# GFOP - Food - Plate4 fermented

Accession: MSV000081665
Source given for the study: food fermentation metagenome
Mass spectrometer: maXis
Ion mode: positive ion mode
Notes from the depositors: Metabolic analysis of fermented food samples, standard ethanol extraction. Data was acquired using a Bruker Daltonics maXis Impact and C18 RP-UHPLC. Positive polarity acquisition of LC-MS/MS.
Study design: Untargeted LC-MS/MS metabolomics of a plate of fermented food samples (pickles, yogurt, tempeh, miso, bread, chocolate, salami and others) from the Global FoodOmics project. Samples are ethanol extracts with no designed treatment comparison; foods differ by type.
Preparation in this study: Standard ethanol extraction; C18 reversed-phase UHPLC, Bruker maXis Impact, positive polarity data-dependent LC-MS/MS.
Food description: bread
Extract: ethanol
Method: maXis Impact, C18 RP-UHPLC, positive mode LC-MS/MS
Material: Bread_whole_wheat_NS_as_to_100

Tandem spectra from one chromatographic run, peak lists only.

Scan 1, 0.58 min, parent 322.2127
strong (>30%): 177.0554 145.0285
medium (5-30%): 178.0588 117.0315 234.1141 322.2161 146.0327
weak (<5%): 146.1669 127.0395

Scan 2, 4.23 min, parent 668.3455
strong (>30%): 622.0275
medium (5-30%): 623.0374 354.1753 226.1195 217.1345 598.3021 70.0675 337.1440 84.0460 227.1247 207.0665
weak (<5%): 101.0695 201.1226

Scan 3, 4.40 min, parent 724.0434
strong (>30%): 228.1349
medium (5-30%): 556.2872 229.1379 212.1040 211.1068 327.2023 200.1386 315.1491 426.1858 117.1042 348.1877 110.0704 615.3174 343.1442 72.0826 703.3558 267.1460 419.2201 444.1885 515.2231
weak (<5%): 194.0789 586.2770 487.2393 648.3299 200.1009

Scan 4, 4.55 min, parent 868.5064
strong (>30%): 868.5065
weak (<5%): 868.2603

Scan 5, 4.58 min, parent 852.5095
strong (>30%): 852.5109
medium (5-30%): 850.4956

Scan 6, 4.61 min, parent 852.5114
strong (>30%): 852.5104
weak (<5%): 850.4977

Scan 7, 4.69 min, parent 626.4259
strong (>30%): 623.0326 626.4253
medium (5-30%): 624.0342 541.0098 216.1336 298.2095 227.1746 513.3444 478.9868
weak (<5%): 559.0186 185.1262 609.4125 608.4126 622.0269

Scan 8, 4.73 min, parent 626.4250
strong (>30%): 623.0316
medium (5-30%): 624.0354 541.0112 559.0192

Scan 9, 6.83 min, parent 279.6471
strong (>30%): 184.0734 104.1073
medium (5-30%): 216.9775 124.9994 198.9668 180.9554 228.9788 172.9523 131.0007 112.9900 154.9415 139.0315 149.0107 136.9304 190.9617 210.9700 86.0975 162.9469 163.0171 240.1005 199.9723 105.1089 167.0221 192.9569
weak (<5%): 258.0440 185.0752 95.0858 118.9208

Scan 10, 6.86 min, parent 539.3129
strong (>30%): 537.3044 483.2463
medium (5-30%): 104.1083 539.3131 484.2491
weak (<5%): 146.9804

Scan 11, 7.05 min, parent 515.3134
strong (>30%): 459.2483 104.1079
medium (5-30%): 313.2760 146.9840 460.2539 353.2019 184.0738 513.3074 164.9924 478.3228
weak (<5%): 314.2756 86.1021 105.1095

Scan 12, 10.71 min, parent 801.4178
strong (>30%): 633.5077 634.5081
medium (5-30%): 635.5143 383.3202 355.2835
weak (<5%): 377.2680 523.4691

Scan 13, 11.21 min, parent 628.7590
strong (>30%): 628.7617
medium (5-30%): 190.8964

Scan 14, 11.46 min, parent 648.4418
strong (>30%): 648.4413
medium (5-30%): 645.5422 646.5540 537.4918
weak (<5%): 389.2499 438.2989

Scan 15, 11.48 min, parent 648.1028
strong (>30%): 648.1051
medium (5-30%): 645.5432 537.4838 391.2828
weak (<5%): 341.3102

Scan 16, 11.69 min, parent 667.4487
strong (>30%): 667.4510
weak (<5%): 651.4380 533.3269 505.3314 409.2580

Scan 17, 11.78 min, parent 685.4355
strong (>30%): 685.4367
weak (<5%): 667.4315

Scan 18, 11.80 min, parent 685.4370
strong (>30%): 685.4368
weak (<5%): 685.2899

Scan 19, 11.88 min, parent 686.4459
strong (>30%): 686.4496
medium (5-30%): 533.3328 176.0651
weak (<5%): 670.7569

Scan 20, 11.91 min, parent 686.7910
strong (>30%): 686.7899
medium (5-30%): 671.1194 481.3068 510.3203 417.2430
weak (<5%): 655.4371 670.7791 683.4298

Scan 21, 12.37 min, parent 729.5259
strong (>30%): 661.5391 662.5466
medium (5-30%): 663.5430 685.4361 725.8199 686.4496 523.4799 433.3268 725.4814 727.4694 412.3485 686.4196
weak (<5%): 383.3147

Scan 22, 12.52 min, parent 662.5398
strong (>30%): 662.5437 383.3138 551.5033 552.5092 405.2999
medium (5-30%): 377.2711 384.3149 239.2380 573.4863

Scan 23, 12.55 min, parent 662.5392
strong (>30%): 662.5388 383.3146
medium (5-30%): 551.5059 405.2975 355.2873 552.5038

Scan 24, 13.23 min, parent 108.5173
strong (>30%): 99.9471 57.9380 97.0102 106.0143 90.9478 101.9455
